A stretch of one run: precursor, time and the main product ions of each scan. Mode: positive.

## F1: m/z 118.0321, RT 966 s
m/z 58.066;11 59.074;11 77.006;57 95.016;100 113.027;3 118.032;27.

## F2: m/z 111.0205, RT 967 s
m/z 70.066;14 79.000;28 88.005;100 97.010;8 107.958;3.

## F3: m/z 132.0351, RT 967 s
m/z 79.000;22 79.997;11 88.005;100 89.002;81 97.010;15 98.008;6 100.014;6 109.032;4 111.021;13 112.018;10 115.964;13 116.972;5 117.960;8 118.967;3.

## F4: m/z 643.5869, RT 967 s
m/z 121.014;4 137.008;18 153.003;40 155.019;20 171.014;100 178.035;3 194.030;8 389.289;5 391.306;29 414.321;5 643.588;33.

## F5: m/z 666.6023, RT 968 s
m/z 137.008;13 153.003;38 155.019;23 171.014;100 178.035;4 194.030;9 389.290;3 391.306;30 414.321;4 643.587;27.

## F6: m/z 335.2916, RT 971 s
m/z 140.984;14 155.000;16 157.016;31 165.021;11 167.000;11 167.036;17 169.016;22 170.995;32 174.990;53 177.021;12 183.031;14 185.011;36 189.006;94 199.026;13 201.005;12 203.021;37 209.011;12 211.026;12 212.022;16 215.021;12 223.026;22 225.042;100 227.058;20 243.053;16 266.068;12 279.089;57 333.135;11 335.292;69.

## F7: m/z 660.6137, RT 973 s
m/z 68.919;4 71.063;4 74.078;4 95.087;5 121.014;10 137.009;21 153.003;53 155.019;21 162.040;6 171.014;100 194.030;10 217.132;4 271.011;5 288.309;4 389.291;5 391.306;29 414.322;8 519.288;5 586.921;4 625.576;8 643.587;77.

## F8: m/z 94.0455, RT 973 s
m/z 59.907;4 59.925;5 62.024;37 71.030;100 94.046;8.

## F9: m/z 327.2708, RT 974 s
m/z 67.055;3 77.006;66 81.070;5 95.016;100 95.086;4 97.102;3 117.037;5 118.032;18 131.052;4 145.068;5 249.257;4 309.260;8 327.271;83.

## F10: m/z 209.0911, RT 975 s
m/z 72.045;73 73.048;28 78.986;3 79.985;4 96.996;11 97.995;6 120.048;16 121.047;25 121.052;12 138.058;14 139.057;14 139.062;8 147.067;5 164.074;3 165.073;4 165.078;4 174.077;52 182.103;4 192.069;8 192.088;27 193.072;100 193.145;3.

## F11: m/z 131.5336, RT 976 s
m/z 78.999;30 88.005;100 97.010;9 100.014;5 111.021;8 115.964;15 116.972;4.

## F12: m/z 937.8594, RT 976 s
m/z 179.001;6 180.980;4 194.996;12 196.975;11 197.012;25 198.991;16 210.990;15 213.006;31 214.986;46 220.028;3 229.001;86 230.981;7 232.996;6 236.023;3 238.002;3 247.012;10 248.992;3 252.017;6 435.277;7 449.295;5 937.861;100.

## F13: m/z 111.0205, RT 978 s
m/z 57.055;4 70.066;15 77.999;4 78.999;34 88.005;100 95.123;3 97.010;10.

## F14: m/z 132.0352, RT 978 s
m/z 67.886;4 79.000;19 79.997;19 83.048;3 88.005;100 89.002;84 97.010;17 98.008;14 100.014;4 106.860;3 111.021;13 112.018;6 115.964;14 116.972;5 117.960;10 129.945;3.

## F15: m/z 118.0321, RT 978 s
m/z 58.066;11 59.074;19 72.082;4 77.006;52 95.016;100 118.032;20.

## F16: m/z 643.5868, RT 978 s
m/z 121.014;4 137.009;25 153.003;44 155.019;27 171.014;100 178.035;5 194.030;7 389.290;5 391.306;33 414.322;5 625.577;4 643.588;31.

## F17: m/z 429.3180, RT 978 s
m/z 87.062;1 99.949;1 114.866;1 143.156;1 159.051;1 162.212;1 165.091;1 169.120;1 171.006;2 189.016;5 193.993;1 300.069;1 301.141;11 317.136;3 429.318;100.

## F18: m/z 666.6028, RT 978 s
m/z 137.008;15 153.003;40 155.019;24 171.014;100 178.035;4 194.030;10 389.290;3 391.306;33 414.322;5 643.587;31.

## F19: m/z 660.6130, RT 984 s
m/z 77.047;3 106.879;4 114.961;3 121.014;6 137.009;25 153.004;45 155.019;30 163.200;3 171.014;100 178.035;4 194.030;8 391.306;38 414.324;6 448.652;5 625.576;10 643.530;5 643.587;76 643.647;6.

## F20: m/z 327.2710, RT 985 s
m/z 67.055;3 77.006;58 81.070;6 95.016;84 95.086;3 97.102;3 117.037;7 118.032;16 131.052;5 145.068;6 249.258;4 309.260;7 317.251;3 327.271;100.

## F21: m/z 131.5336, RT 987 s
m/z 79.000;45 88.005;100 97.010;8 100.014;5 111.021;15 115.964;16.

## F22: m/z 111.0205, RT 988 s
m/z 53.903;3 57.057;3 70.066;15 77.999;7 78.999;20 79.988;3 88.005;100 90.874;3 97.010;5.

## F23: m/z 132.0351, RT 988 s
m/z 72.082;4 79.000;20 79.997;10 80.019;3 88.005;100 89.002;78 97.010;15 98.008;10 100.011;3 100.014;14 111.020;11 112.018;3 115.964;14 116.972;7 117.960;10.

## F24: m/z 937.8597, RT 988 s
m/z 179.001;5 180.980;6 194.996;13 196.975;10 197.012;26 198.991;15 210.991;17 213.006;33 214.986;42 223.027;3 229.001;85 230.981;6 232.997;5 236.023;4 247.012;8 252.017;4 435.278;6 449.293;5 937.861;100.

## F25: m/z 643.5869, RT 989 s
m/z 121.014;5 137.008;21 153.003;48 155.019;21 171.014;100 178.035;4 194.030;7 389.290;3 391.306;34 414.321;6 625.574;4 643.588;39.

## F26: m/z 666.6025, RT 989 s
m/z 137.008;14 153.003;42 155.019;23 171.014;100 178.035;4 194.030;9 389.290;3 391.306;27 414.321;4 643.587;26.

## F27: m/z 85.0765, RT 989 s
m/z 57.045;2 58.029;4 58.066;13 68.050;28 85.077;100.

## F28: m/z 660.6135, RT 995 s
m/z 96.889;3 121.014;7 122.967;3 137.008;21 153.003;44 155.019;18 171.014;100 178.035;5 194.030;8 204.806;3 216.822;10 386.655;4 389.289;4 391.306;41 425.771;3 625.579;11 643.587;83 650.435;3.

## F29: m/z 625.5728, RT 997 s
m/z 60.893;16 84.029;19 101.964;21 167.219;24 168.073;21 237.012;18 360.048;19 379.152;25 388.109;21 465.230;44 479.244;56 490.584;23 513.232;21 543.643;21 551.262;27 551.820;22 552.273;100 565.279;84 566.758;24.

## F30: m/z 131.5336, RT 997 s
m/z 79.000;25 88.005;100 97.010;14 100.014;5 111.020;7 115.964;15 116.972;8.

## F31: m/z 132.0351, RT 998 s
m/z 63.050;3 79.000;17 79.997;12 88.005;100 89.002;77 97.010;14 98.008;7 100.014;11 100.066;3 110.843;3 111.021;11 112.018;14 115.964;11 116.972;11 117.960;8.

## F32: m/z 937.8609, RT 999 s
m/z 179.001;6 180.980;6 194.996;12 196.975;9 197.012;23 198.991;14 210.991;17 213.006;32 214.986;40 223.027;3 229.001;84 230.981;7 232.996;5 236.022;3 238.002;3 247.012;9 252.017;6 435.277;8 449.293;6 937.861;100.

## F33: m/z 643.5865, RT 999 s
m/z 121.014;4 137.008;19 153.003;40 155.019;26 171.014;100 178.035;3 194.030;9 389.291;4 391.306;33 414.322;5 643.587;38.

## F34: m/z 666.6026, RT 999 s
m/z 137.008;14 153.003;38 155.019;22 171.014;100 178.035;4 194.030;9 389.290;3 391.306;30 414.322;4 643.587;28.

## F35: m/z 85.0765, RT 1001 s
m/z 58.029;3 58.066;10 64.977;2 68.050;29 85.077;100.

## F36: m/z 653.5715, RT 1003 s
m/z 118.998;2 137.008;7 151.024;6 153.004;10 155.019;3 167.019;22 169.035;11 171.014;11 185.030;32 368.836;2 387.449;2 401.290;2 479.208;3 493.224;4 507.241;3 517.223;3 535.350;2 537.249;3 551.228;7 561.211;3 565.246;4 566.252;24 575.229;2 579.081;2 593.240;8 621.235;5 625.267;2 653.572;100.

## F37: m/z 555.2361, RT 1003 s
m/z 194.988;4 195.055;5 215.750;13 511.245;21 537.226;83 555.236;100.

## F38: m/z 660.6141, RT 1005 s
m/z 121.014;7 137.009;21 153.003;47 155.019;21 171.014;100 178.035;3 194.030;7 389.290;5 391.305;36 400.669;3 560.723;3 625.577;10 643.587;91.

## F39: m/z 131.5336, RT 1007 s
m/z 79.000;20 88.005;100 97.010;10 111.020;6 115.964;17 116.972;5.

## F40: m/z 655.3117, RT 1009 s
m/z 140.109;4 153.003;8 165.106;4 167.019;8 171.014;9 171.031;5 187.026;8 387.444;5 456.222;4 465.227;19 474.238;5 479.244;24 480.251;5 487.249;5 491.243;11 531.237;13 537.248;11 550.258;49 552.225;5 552.273;100 563.265;12 567.255;5 568.260;17 591.260;60 595.244;9 623.236;6 623.288;92 655.316;49.

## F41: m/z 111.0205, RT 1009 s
m/z 68.050;4 70.066;30 77.999;7 78.999;23 88.005;100 91.006;6 93.107;3 97.010;14.

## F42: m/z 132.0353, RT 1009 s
m/z 79.000;16 79.997;8 88.005;100 89.003;65 97.010;16 98.008;10 100.014;5 111.021;19 112.018;13 115.964;15 116.972;6 117.960;10.

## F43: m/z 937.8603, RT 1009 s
m/z 179.001;5 180.980;5 194.996;14 196.975;10 197.012;22 198.991;15 210.991;16 213.006;35 214.986;42 223.027;3 229.001;86 230.981;6 232.996;6 236.022;3 238.002;3 247.012;9 248.991;3 252.017;6 435.278;7 449.293;5 937.861;100.

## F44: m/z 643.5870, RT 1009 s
m/z 121.014;6 137.009;20 153.003;44 155.019;21 171.014;100 178.035;3 194.030;7 391.306;31 414.321;4 523.235;5 583.254;4 599.283;5 611.248;9 625.577;3 643.587;30.

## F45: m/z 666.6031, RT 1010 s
m/z 121.014;5 137.008;19 153.003;44 155.019;23 171.014;100 178.035;4 194.030;9 389.290;4 391.306;31 414.322;4 643.587;29.

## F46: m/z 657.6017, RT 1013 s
m/z 90.963;4 90.996;3 95.125;4 102.901;4 115.845;4 116.087;4 118.076;4 135.029;20 135.034;3 137.008;6 151.024;51 153.040;41 155.019;5 167.019;45 169.035;58 171.014;9 185.030;50 283.259;4 357.839;5 361.234;6 379.245;6 398.895;5 405.322;53 505.023;4 639.591;11 657.604;100.

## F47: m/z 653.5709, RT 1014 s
m/z 137.008;3 149.009;2 151.024;3 153.003;8 155.019;3 167.019;19 169.035;12 171.014;14 185.030;34 194.030;1 401.290;1 653.572;100.

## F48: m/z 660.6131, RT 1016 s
m/z 121.014;7 137.008;26 138.987;3 153.003;52 155.019;24 171.014;100 178.035;4 194.030;5 215.142;3 313.844;3 313.865;3 382.265;4 389.290;6 391.306;40 414.320;3 520.594;3 552.207;9 575.889;3 625.575;8 643.588;87 660.604;5.

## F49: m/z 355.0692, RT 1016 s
m/z 57.070;4 61.011;21 62.011;4 71.086;5 73.047;70 75.027;13 77.006;23 78.005;4 79.022;9 91.058;54 93.037;9 95.016;31 96.016;4 114.074;11 117.073;15 118.032;5 118.073;4 131.089;13 132.093;6 147.084;7 266.999;7 268.978;11 285.009;100 296.284;4 303.020;4 314.295;14 332.305;31 355.070;97.

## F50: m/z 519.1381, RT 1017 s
m/z 69.040;5 69.088;5 73.047;19 74.004;5 79.030;5 91.058;12 121.939;5 131.882;5 149.045;26 167.055;31 215.940;17 215.955;8 237.816;6 239.094;11 281.051;18 299.061;100 344.976;22 359.027;14 415.036;15.

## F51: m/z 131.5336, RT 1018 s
m/z 79.000;26 88.005;100 97.010;13 111.020;13 115.964;13.

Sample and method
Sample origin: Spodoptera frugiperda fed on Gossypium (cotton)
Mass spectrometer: Q Exactive
Preparation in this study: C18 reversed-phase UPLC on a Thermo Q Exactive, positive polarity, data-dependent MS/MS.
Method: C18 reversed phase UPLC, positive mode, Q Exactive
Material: larval faeces
Title: Massive Cotton pos gutcontent faeces
